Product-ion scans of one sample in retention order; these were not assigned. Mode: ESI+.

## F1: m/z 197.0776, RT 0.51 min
80.057	9
110.062	8
135.075	8
136.929	8
151.039	16
151.077	7
173.022	9
177.030	8
185.084	9
197.079	100

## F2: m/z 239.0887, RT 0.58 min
97.064	9
125.040	9
128.984	8
130.064	9
137.058	14
138.056	9
181.048	7
200.970	8
203.922	9
239.087	100

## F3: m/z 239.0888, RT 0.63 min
80.050	19
120.993	7
123.047	9
124.989	8
157.050	8
196.034	9
201.003	6
203.020	11
231.019	7
239.090	100

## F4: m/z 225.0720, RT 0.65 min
84.960	8
149.060	8
167.066	12
177.027	8
178.009	8
183.935	7
194.005	9
197.083	11
207.140	8
225.072	100

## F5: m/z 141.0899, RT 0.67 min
81.068	9
97.064	100
105.033	5
113.057	8
127.034	10
127.941	4
141.091	45

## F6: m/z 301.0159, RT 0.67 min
108.066	10
145.099	10
185.081	12
186.089	44
187.093	11
206.028	16
221.057	100
222.064	16
223.057	36
299.149	20

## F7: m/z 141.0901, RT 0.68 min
97.038	4
97.064	100
109.019	4
112.082	4
113.966	4
125.061	4
127.034	4
130.973	4
131.033	4
141.092	16

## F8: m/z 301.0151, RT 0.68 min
123.050	11
167.062	6
169.066	10
186.089	37
205.038	10
206.026	7
221.058	100
223.057	7
299.142	8
301.016	9

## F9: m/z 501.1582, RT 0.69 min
116.071	6
199.095	8
243.039	8
245.818	6
299.146	7
317.081	21
329.061	8
343.054	8
413.051	6
501.155	100

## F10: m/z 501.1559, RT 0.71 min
141.093	10
179.068	12
243.038	14
245.031	9
288.050	9
297.112	10
317.081	19
323.157	12
325.120	10
501.161	100

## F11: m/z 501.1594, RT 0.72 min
171.031	6
197.018	6
207.057	6
215.057	7
235.050	5
267.076	5
269.033	6
317.086	11
353.023	5
501.160	100

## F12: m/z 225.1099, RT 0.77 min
82.025	6
126.006	5
137.052	5
137.097	5
156.997	6
161.094	7
180.980	7
207.070	6
207.135	5
225.111	100

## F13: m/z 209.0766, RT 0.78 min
119.037	8
129.090	8
132.041	8
135.066	8
140.052	9
151.060	9
153.019	7
186.971	7
188.022	7
209.078	100

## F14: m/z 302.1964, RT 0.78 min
102.087	27
131.065	9
139.051	11
140.042	12
143.002	7
151.040	8
157.082	7
222.061	13
247.053	9
302.193	100

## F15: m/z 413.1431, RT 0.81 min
118.069	12
187.030	7
199.096	9
215.056	7
219.068	7
250.082	11
253.094	12
274.082	14
293.014	8
413.144	100

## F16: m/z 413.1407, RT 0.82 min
160.956	9
183.069	8
197.073	6
213.104	11
217.069	7
253.104	7
257.137	7
282.171	9
391.111	8
413.147	100

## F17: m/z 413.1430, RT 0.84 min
183.097	11
195.098	8
252.982	10
255.113	8
303.078	8
329.108	8
347.070	8
364.025	10
382.133	9
413.138	100

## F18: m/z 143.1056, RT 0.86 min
81.070	3
85.064	37
97.102	11
107.083	18
125.094	79
143.105	100

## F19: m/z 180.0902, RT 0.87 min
100.033	10
109.039	11
118.031	14
119.975	7
144.066	22
151.070	17
162.077	10
171.085	100
171.188	9
180.089	99

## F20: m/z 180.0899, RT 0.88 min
85.060	7
118.042	6
127.053	11
144.061	6
163.039	6
165.043	8
171.085	100
172.088	10
173.052	6
180.091	66

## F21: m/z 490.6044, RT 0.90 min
171.086	16
180.092	36
205.038	23
206.053	11
217.077	32
235.080	10
311.130	18
329.124	100
330.125	11
347.132	14

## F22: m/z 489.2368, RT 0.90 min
144.068	10
180.091	33
187.026	29
189.027	10
205.038	10
217.076	20
311.118	16
317.075	11
329.122	100
411.047	13

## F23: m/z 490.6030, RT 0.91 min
171.082	10
180.086	17
187.028	29
205.038	9
211.211	9
217.071	27
311.116	16
316.089	11
329.130	100
400.837	16

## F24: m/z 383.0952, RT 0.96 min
149.009	9
181.090	18
183.098	13
210.949	10
223.090	16
225.106	20
271.078	7
273.070	11
363.122	10
383.098	100

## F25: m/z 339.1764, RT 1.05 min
179.064	5
181.083	100
182.085	16
183.098	15
337.098	5

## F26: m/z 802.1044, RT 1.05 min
181.082	100
182.086	8
183.101	20
345.007	5
385.095	5
431.945	5
438.344	6
611.058	4
617.170	4
644.012	13

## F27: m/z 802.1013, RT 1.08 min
181.083	100
182.088	9
183.097	50
237.017	6
383.090	6
549.140	6
568.460	8
629.053	5
643.996	12
672.008	6

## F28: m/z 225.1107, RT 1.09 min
123.080	7
139.073	8
141.089	5
147.036	8
165.010	7
170.959	5
183.098	6
199.071	11
199.975	9
225.109	100

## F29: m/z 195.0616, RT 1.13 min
87.041	4
133.084	12
135.077	4
136.932	5
146.038	4
150.129	5
154.973	7
160.033	5
164.060	5
195.062	100

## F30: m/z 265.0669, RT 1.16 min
117.056	8
127.038	6
153.049	7
165.066	8
186.072	8
197.016	6
199.060	6
221.032	7
225.978	8
265.064	100

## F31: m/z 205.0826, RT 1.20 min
106.989	5
146.965	6
147.042	14
149.095	3
154.042	3
181.038	7
187.099	5
191.058	4
198.988	4
205.081	100

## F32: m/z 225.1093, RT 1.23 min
143.082	6
147.076	4
159.032	6
167.113	5
173.079	4
181.100	4
207.093	16
215.059	8
216.099	7
225.109	100

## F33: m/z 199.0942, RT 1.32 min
81.035	8
106.988	8
110.067	8
113.062	9
128.938	9
137.105	10
165.073	8
173.051	9
189.078	8
199.092	100

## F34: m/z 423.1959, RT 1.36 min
221.076	13
223.093	100
224.094	4
225.108	22
252.071	3
291.027	4
337.035	3
384.078	3
421.255	4

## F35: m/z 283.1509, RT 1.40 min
121.068	8
214.046	8
224.101	7
225.107	9
233.077	10
243.076	8
249.119	8
259.072	8
275.080	11
283.153	100

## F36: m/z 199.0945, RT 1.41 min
120.030	9
127.040	12
137.100	9
138.023	17
147.031	7
155.110	10
156.973	12
181.085	10
181.113	9
199.092	100

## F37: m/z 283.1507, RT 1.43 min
151.072	8
161.061	8
167.039	10
170.096	8
197.051	8
200.042	10
223.097	24
231.067	9
257.072	12
283.150	100

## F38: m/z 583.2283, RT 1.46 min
220.088	10
283.137	8
383.080	10
383.131	100
384.136	17
385.141	7
386.152	6
557.098	7
558.014	7
581.036	7

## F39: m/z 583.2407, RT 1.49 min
83.083	9
174.878	8
183.950	8
216.003	9
220.073	9
303.084	7
383.134	100
384.125	19
558.022	12
581.202	10

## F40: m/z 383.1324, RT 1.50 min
183.107	10
205.047	9
211.077	8
223.095	34
234.015	9
270.132	12
339.996	9
352.120	12
381.184	11
383.134	100

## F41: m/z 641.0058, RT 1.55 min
264.993	71
312.010	71
323.032	66
340.015	63
375.974	63
384.139	76
442.120	74
446.137	100
469.494	74
519.026	66

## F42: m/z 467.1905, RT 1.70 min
201.087	10
209.083	13
210.092	11
221.073	9
253.069	15
267.118	10
278.105	9
347.146	10
353.089	11
467.186	100

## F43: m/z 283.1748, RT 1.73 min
89.059	83
90.057	5
133.085	71
147.080	5
151.097	7
177.110	34
195.128	13
239.144	5
281.099	9
283.171	100

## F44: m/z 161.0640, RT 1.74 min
100.107	4
116.960	3
120.075	3
126.044	5
139.049	10
142.964	4
148.020	4
148.057	12
151.050	4
161.064	100

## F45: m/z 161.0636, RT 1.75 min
113.038	6
117.010	8
117.041	6
126.043	10
138.041	7
139.051	26
141.952	6
148.055	17
151.966	8
161.063	100

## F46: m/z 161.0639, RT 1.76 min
100.019	4
113.036	3
126.040	7
139.049	4
140.020	4
147.046	4
148.059	13
150.045	5
159.051	3
161.065	100

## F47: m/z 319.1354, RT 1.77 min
165.022	5
191.069	6
207.062	5
213.017	5
218.043	5
257.132	5
261.130	5
308.198	5
317.151	5
319.138	100

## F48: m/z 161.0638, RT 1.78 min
113.035	6
119.120	8
120.081	7
126.042	7
128.028	7
137.097	4
139.052	26
141.960	5
159.035	6
161.065	100

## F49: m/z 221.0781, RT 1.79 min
105.068	9
131.075	8
146.072	7
152.066	7
178.037	9
183.046	8
185.113	7
189.047	13
209.093	9
221.080	100

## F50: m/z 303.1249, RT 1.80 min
94.039	5
122.033	4
137.059	100
138.062	18
153.068	3
181.062	3
273.110	4

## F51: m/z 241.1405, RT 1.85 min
97.029	7
117.064	7
123.109	9
160.067	8
171.113	7
199.023	7
210.100	8
215.151	7
226.072	7
241.137	100

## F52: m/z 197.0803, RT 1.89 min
125.058	19
151.037	100
152.043	19
152.072	6
166.038	5
174.054	5
179.071	17
181.089	10
186.070	5
197.079	80

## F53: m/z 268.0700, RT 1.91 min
150.032	65
159.085	90
181.122	77
197.081	71
200.067	71
217.031	94
217.075	60
226.048	100
231.032	60
233.164	67

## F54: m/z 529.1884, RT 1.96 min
185.082	11
239.030	9
267.119	15
311.148	8
317.071	9
323.133	9
373.142	8
431.165	8
489.944	8
529.187	100

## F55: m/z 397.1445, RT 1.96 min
131.074	6
167.070	25
209.079	24
243.055	8
301.133	7
341.125	7
345.135	12
357.105	7
363.154	9
397.145	100

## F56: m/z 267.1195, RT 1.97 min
88.950	9
109.103	8
198.050	7
204.093	9
209.958	7
218.991	7
233.119	11
250.123	7
259.087	9
267.120	100

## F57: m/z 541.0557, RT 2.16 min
108.045	3
156.011	42
157.014	4
269.130	6
271.031	100
272.033	9
273.026	10

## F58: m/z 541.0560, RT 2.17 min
156.010	31
271.031	100
272.032	11
273.030	8

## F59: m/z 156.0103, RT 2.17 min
79.012	5
80.056	7
92.048	38
108.044	100
111.062	6
121.035	9
132.024	7
133.009	8
139.038	6
156.010	31

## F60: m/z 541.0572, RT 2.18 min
156.011	29
157.013	4
271.031	100
272.032	14
273.029	6
283.115	4
283.149	3

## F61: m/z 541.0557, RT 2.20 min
156.011	50
157.014	3
269.132	6
271.031	100
272.035	18
273.028	7
281.140	5
283.116	4
283.148	8
406.171	4

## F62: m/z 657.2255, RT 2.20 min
156.012	50
207.138	11
270.997	6
271.032	100
272.038	8
273.028	12
383.212	3
385.183	4
385.210	5
387.163	4

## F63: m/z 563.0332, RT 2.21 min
156.009	11
236.068	10
271.030	16
281.137	13
293.013	100
294.011	15
295.153	12
297.168	16
337.129	11
561.198	9

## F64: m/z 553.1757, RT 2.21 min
265.141	13
271.029	21
272.025	7
279.124	16
281.135	42
282.135	8
283.117	37
283.151	100
284.155	19
293.015	7

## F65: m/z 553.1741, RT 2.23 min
87.046	7
217.070	8
265.139	14
271.035	19
281.136	32
283.107	9
283.150	100
284.151	16
295.153	6
309.118	7

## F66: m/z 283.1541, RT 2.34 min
125.033	19
159.076	26
167.047	21
189.095	26
199.077	20
199.111	19
247.129	29
251.087	92
265.139	100
281.134	32

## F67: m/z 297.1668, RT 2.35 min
165.101	10
169.043	8
181.052	10
191.115	8
211.057	7
245.116	9
267.084	8
295.093	10
295.133	8
297.166	100

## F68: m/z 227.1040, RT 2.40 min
109.100	6
123.079	8
145.016	8
159.060	6
168.112	6
183.078	9
191.143	7
205.085	8
209.155	10
227.102	100

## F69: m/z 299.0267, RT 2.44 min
120.043	19
133.062	26
136.040	22
184.006	100
193.128	18
212.081	20
233.071	19
263.074	21
279.138	24
297.164	81

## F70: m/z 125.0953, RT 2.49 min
79.055	16
81.068	18
84.959	8
97.099	27
108.062	8
125.096	100

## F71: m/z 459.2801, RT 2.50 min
87.042	7
89.059	100
117.089	6
133.085	71
177.111	41
179.133	5
221.139	10
371.229	5
415.253	9
459.282	77

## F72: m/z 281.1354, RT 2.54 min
99.042	7
123.039	4
147.117	4
154.090	5
165.090	5
175.117	4
179.104	4
186.092	8
263.127	5
281.135	100

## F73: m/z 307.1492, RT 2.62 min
123.079	5
142.064	4
157.075	4
189.076	4
202.114	4
255.125	6
266.071	5
289.135	8
305.129	7
307.150	100

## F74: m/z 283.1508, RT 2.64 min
123.040	100
124.044	8
165.089	9
183.096	10
205.117	7
225.115	17
265.144	13
267.160	7
281.129	12
283.150	89

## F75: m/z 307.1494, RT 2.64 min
167.068	5
193.043	5
193.122	4
195.073	4
206.125	4
214.963	4
250.114	5
255.065	4
289.147	6
307.151	100

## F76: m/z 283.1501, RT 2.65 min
123.041	78
135.077	7
151.075	8
205.124	6
207.098	10
225.111	13
229.070	7
265.153	7
281.138	7
283.151	100

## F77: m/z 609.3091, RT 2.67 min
251.128	6
264.121	6
307.146	10
323.146	14
325.164	6
351.172	11
367.166	8
367.212	11
607.227	14
609.308	100

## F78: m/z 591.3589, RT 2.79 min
87.042	12
89.059	66
133.086	98
177.113	45
221.135	14
265.162	12
267.155	13
309.180	10
547.330	11
591.363	100

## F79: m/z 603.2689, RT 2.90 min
209.048	6
227.058	16
245.069	30
246.073	5
263.080	37
264.081	4
415.164	100
416.168	20
417.167	4
433.174	4

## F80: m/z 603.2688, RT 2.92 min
181.049	4
209.051	4
227.058	12
245.069	30
263.079	41
264.084	5
415.163	100
416.167	19
417.168	5
433.172	6

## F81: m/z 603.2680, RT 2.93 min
181.052	5
209.049	5
227.057	17
245.069	40
246.071	4
263.080	32
264.082	4
415.164	100
416.166	23
433.170	5

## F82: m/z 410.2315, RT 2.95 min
89.058	49
99.044	28
133.085	81
209.090	22
226.139	23
310.131	31
349.183	41
375.204	26
402.206	23
410.228	100

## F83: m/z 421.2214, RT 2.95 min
151.038	13
167.071	18
205.086	10
217.090	16
233.118	11
235.095	10
265.105	12
418.712	15
419.222	11
421.222	100

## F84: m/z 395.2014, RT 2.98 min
109.063	7
135.120	5
167.070	10
179.089	5
205.132	6
211.100	8
375.175	5
393.187	17
393.219	16
395.203	100

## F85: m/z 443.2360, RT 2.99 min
191.089	4
203.109	5
217.105	4
263.129	4
432.746	4
440.223	9
440.730	9
441.206	6
441.242	8
443.237	100

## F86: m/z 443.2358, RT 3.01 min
107.046	5
134.091	4
211.126	4
217.104	4
268.102	5
433.235	5
440.729	14
441.213	8
441.249	17
443.235	100

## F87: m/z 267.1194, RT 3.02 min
127.075	11
141.052	10
163.109	10
185.133	11
209.113	19
249.144	20
250.166	11
251.163	14
263.083	14
267.118	100

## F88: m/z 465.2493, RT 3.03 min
89.057	3
133.087	2
283.154	4
454.260	8
462.238	14
462.742	9
463.186	2
463.236	6
463.743	5
465.249	100

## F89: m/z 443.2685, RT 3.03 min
89.059	77
101.059	18
133.085	100
145.086	31
177.110	48
189.108	20
221.142	22
273.047	17
441.245	19
443.266	21

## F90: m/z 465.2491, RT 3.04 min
133.087	3
343.173	3
437.237	3
454.254	7
454.756	5
462.239	14
462.745	14
463.241	8
463.741	3
465.247	100

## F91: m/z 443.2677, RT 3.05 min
89.060	47
130.082	12
133.085	100
177.114	14
179.111	14
189.109	19
249.074	13
263.120	15
283.177	14
441.256	15

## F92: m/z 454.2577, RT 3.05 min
89.060	100
133.084	39
177.107	26
197.108	19
217.119	23
225.124	25
291.156	25
438.170	20
451.233	35
452.270	35

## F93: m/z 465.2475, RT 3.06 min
85.027	4
133.085	8
177.111	4
181.052	4
221.142	4
454.254	8
462.239	12
462.741	11
463.239	7
465.248	100

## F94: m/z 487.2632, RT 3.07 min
89.057	3
133.086	4
225.118	4
319.056	3
476.271	6
484.204	3
484.257	24
484.755	22
485.267	11
487.262	100

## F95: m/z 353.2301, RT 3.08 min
170.052	8
180.089	10
195.102	7
253.168	7
287.949	7
335.217	17
351.143	17
351.178	90
351.210	62
353.229	100

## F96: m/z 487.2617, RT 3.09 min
133.084	4
151.103	2
265.147	2
449.235	2
476.271	5
476.769	2
484.252	18
484.756	12
485.251	5
487.263	100

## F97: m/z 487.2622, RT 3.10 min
89.060	7
245.102	3
332.136	3
476.266	5
477.123	3
484.252	23
484.745	4
484.787	3
485.259	11
487.262	100

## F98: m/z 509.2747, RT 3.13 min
133.083	3
181.047	31
182.054	3
189.043	4
199.060	4
343.105	12
506.268	19
506.775	21
507.265	9
509.276	100

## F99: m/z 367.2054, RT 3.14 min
119.034	3
195.097	5
205.075	5
248.089	4
251.130	10
276.129	3
309.165	5
349.204	7
365.195	24
367.209	100

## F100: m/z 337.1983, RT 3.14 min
127.074	5
179.069	5
190.077	5
216.101	5
277.125	6
321.217	5
330.667	5
335.139	5
335.179	18
337.199	100

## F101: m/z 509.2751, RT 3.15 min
181.052	22
199.063	9
211.065	9
267.135	10
498.289	8
506.270	27
506.772	33
507.239	10
507.277	11
509.275	100

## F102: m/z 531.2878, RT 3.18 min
179.102	6
305.135	10
339.093	6
520.324	7
520.800	6
528.279	12
528.780	20
529.161	9
529.270	7
531.287	100

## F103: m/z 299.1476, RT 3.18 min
95.078	14
99.083	8
100.037	7
183.052	8
211.053	8
223.126	14
227.141	7
254.066	7
283.156	10
299.145	100

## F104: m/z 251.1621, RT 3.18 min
99.042	7
137.082	7
149.096	7
151.108	7
159.113	14
189.095	10
209.080	7
209.153	11
247.101	10
251.164	100

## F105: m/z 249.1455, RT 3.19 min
109.058	8
128.041	6
133.115	5
136.114	6
158.060	6
159.044	6
173.083	5
180.060	9
221.115	6
249.145	100

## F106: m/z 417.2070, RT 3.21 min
130.040	5
151.071	6
171.065	5
181.050	7
191.107	6
192.075	6
234.124	5
399.198	10
415.229	7
417.206	100

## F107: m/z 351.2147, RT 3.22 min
133.082	5
138.989	6
235.097	12
277.100	8
293.140	5
333.203	9
334.201	6
349.159	9
349.198	10
351.214	100

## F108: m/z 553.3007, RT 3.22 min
89.058	12
184.071	8
219.033	7
323.172	6
491.293	5
542.305	7
550.293	19
550.814	9
551.298	20
553.300	100

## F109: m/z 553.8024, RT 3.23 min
125.096	15
133.085	23
184.072	19
249.152	11
411.207	12
550.828	17
551.199	12
551.259	14
551.304	26
553.799	100

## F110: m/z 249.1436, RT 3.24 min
138.044	9
150.060	7
161.132	5
173.095	8
186.061	9
190.058	7
215.026	8
219.103	7
247.157	11
249.144	100

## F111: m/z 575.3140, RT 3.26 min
263.136	6
297.101	5
349.167	6
351.181	9
462.697	5
564.318	5
572.309	14
572.817	8
573.306	13
575.319	100

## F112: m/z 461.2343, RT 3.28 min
161.036	5
237.095	5
244.171	5
257.106	5
267.147	6
401.267	5
415.290	5
459.182	6
459.233	17
461.237	100

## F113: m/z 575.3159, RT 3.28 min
97.068	13
133.087	12
177.117	14
181.049	14
210.094	11
221.135	21
280.139	12
309.134	11
572.818	14
575.315	100

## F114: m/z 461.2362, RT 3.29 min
207.038	5
241.065	5
249.141	7
265.173	5
295.184	4
307.160	5
399.254	6
427.288	5
459.210	10
461.234	100

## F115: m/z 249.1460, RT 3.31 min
146.985	5
153.037	5
158.072	6
166.023	5
166.073	4
189.125	4
227.105	6
231.104	6
247.130	4
249.146	100

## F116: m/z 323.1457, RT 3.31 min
109.041	6
111.075	7
139.076	7
215.125	51
219.223	6
241.156	7
303.179	31
304.184	8
321.145	6
323.146	100

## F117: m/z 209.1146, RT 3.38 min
83.048	9
99.043	10
107.087	11
125.094	13
137.093	18
149.057	10
153.087	17
167.100	10
191.141	14
209.113	100

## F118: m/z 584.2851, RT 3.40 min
181.051	13
184.073	61
239.056	12
244.062	11
323.118	11
399.171	12
517.857	11
581.289	20
581.369	35
582.329	100
